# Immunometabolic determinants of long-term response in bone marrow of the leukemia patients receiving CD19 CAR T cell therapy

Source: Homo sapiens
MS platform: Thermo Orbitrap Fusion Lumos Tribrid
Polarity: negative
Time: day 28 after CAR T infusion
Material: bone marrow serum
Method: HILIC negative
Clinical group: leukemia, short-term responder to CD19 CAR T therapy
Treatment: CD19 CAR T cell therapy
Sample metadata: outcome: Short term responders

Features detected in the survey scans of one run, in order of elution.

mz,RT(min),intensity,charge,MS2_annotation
283.2643,0.06,2.1e7,1,
255.2330,0.06,1.7e7,1,
141.0169,0.07,2.7e6,-,
119.0169,0.08,1.4e6,1,
112.9856,0.52,1.2e7,-,
89.0244,0.53,3.1e6,-,C3H5O3-
298.9429,0.72,3.6e7,1,
245.0489,0.73,1.8e6,1,C10H13O5S-
244.9082,0.74,8.1e6,1,
248.9022,0.74,2.5e6,1,
220.9414,0.76,3.0e6,1,C7H3Cl2O4-
310.8384,0.76,2.9e6,1,
266.8885,0.76,2.7e6,1,
264.8908,0.76,2.3e6,1,
243.0234,0.76,1.8e6,1,
308.8405,0.76,1.4e6,1,C7H3Br2O4-
208.9726,0.78,9.6e6,1,C6H3F2O4S-
259.0281,0.78,2.7e6,1,C10H11O6S-
218.9968,0.78,2.7e6,1,C7H7O6S-
229.0538,0.79,9.3e7,1,C10H13O4S-
432.0143,0.79,6.8e6,1,
435.9580,0.79,3.3e6,-,
227.0386,0.79,3.1e6,1,C10H11O4S-
149.0971,0.79,1.7e6,1,
230.9967,0.80,1.2e7,1,
204.9811,0.80,9.3e6,1,C6H5O6S-
188.9863,0.81,2.2e7,1,C6H5O5S-
464.0042,0.81,9.6e6,1,
384.0472,0.81,1.9e6,1,
273.0802,0.82,6.9e7,1,C12H17O5S-
213.0226,0.82,2.3e7,1,C9H9O4S-
199.0071,0.82,6.0e6,1,C8H7O4S-
421.2270,0.82,1.5e6,1,
112.9856,0.83,1.2e7,-,
201.0227,0.83,1.5e6,-,
473.2828,0.84,1.8e7,1,C28H42O4P-
352.0862,0.84,1.8e6,1,
507.3512,0.85,3.1e7,1,
187.0071,0.85,1.8e7,1,C7H7O4S-
243.0333,0.85,1.5e6,1,
505.3361,0.86,1.8e7,1,
465.3046,0.86,1.4e7,1,
265.1479,0.86,9.3e6,1,
172.9914,0.86,6.7e6,1,
215.0019,0.86,1.6e6,1,
367.0130,0.86,1.3e6,-,
153.0193,0.87,2.6e7,1,
233.0125,0.87,1.7e6,1,
479.2839,0.88,4.0e6,1,
203.0020,0.89,3.0e6,1,
157.9010,0.89,1.9e6,-,
245.0489,0.90,2.1e7,1,C10H13O5S-
448.0094,0.91,5.5e6,1,
165.0408,0.91,2.9e6,1,
250.1448,0.91,1.5e6,1,
399.0622,0.92,7.0e6,-,C20H13F2N2O3S-
355.0724,0.92,4.8e6,1,C19H13F2N2OS-
311.9749,0.92,1.6e6,-,
339.2000,0.93,1.2e7,1,
313.0787,0.93,2.4e6,1,
381.0288,0.93,2.3e6,-,C16H13O9S-
355.0890,0.93,1.3e6,1,
311.1688,0.94,3.2e7,1,C17H27O3S-
325.1844,0.94,2.6e7,1,
381.3740,0.94,6.0e6,-,
427.2163,0.94,5.2e6,-,C22H35O6S-
395.3895,0.94,5.0e6,-,
393.3741,0.94,3.4e6,-,
395.1900,0.94,3.0e6,-,
239.0597,0.95,7.3e7,-,
223.0283,0.95,6.0e7,-,
374.2450,0.95,1.3e7,-,
240.0595,0.95,1.0e7,-,
112.9856,0.95,9.6e6,-,
224.0278,0.95,7.9e6,-,
241.0566,0.95,7.4e6,-,
225.0251,0.95,6.0e6,-,
353.3427,0.95,3.9e6,-,
391.3585,0.95,3.1e6,-,
389.3428,0.95,2.0e6,-,
304.0210,0.95,1.9e6,-,
379.3583,0.95,1.9e6,-,
377.3426,0.95,1.3e6,1,
222.0484,0.96,3.1e8,1,C10H6F2N3O-
417.3225,0.96,1.2e8,1,
367.1585,0.96,3.9e7,1,
213.0492,0.96,1.6e7,1,
297.1530,0.96,1.2e7,1,C16H25O3S-
311.2957,0.96,1.1e7,1,
202.0423,0.96,1.1e7,-,
365.3426,0.96,9.7e6,-,
337.3114,0.96,5.7e6,-,
359.2958,0.96,4.7e6,-,
363.3271,0.96,3.9e6,-,
339.3270,0.96,3.1e6,1,
393.2780,0.96,3.0e6,-,
436.1052,0.96,2.4e6,-,
433.3690,0.96,1.9e6,1,
297.2801,0.96,1.8e6,-,
351.3270,0.96,1.5e6,-,
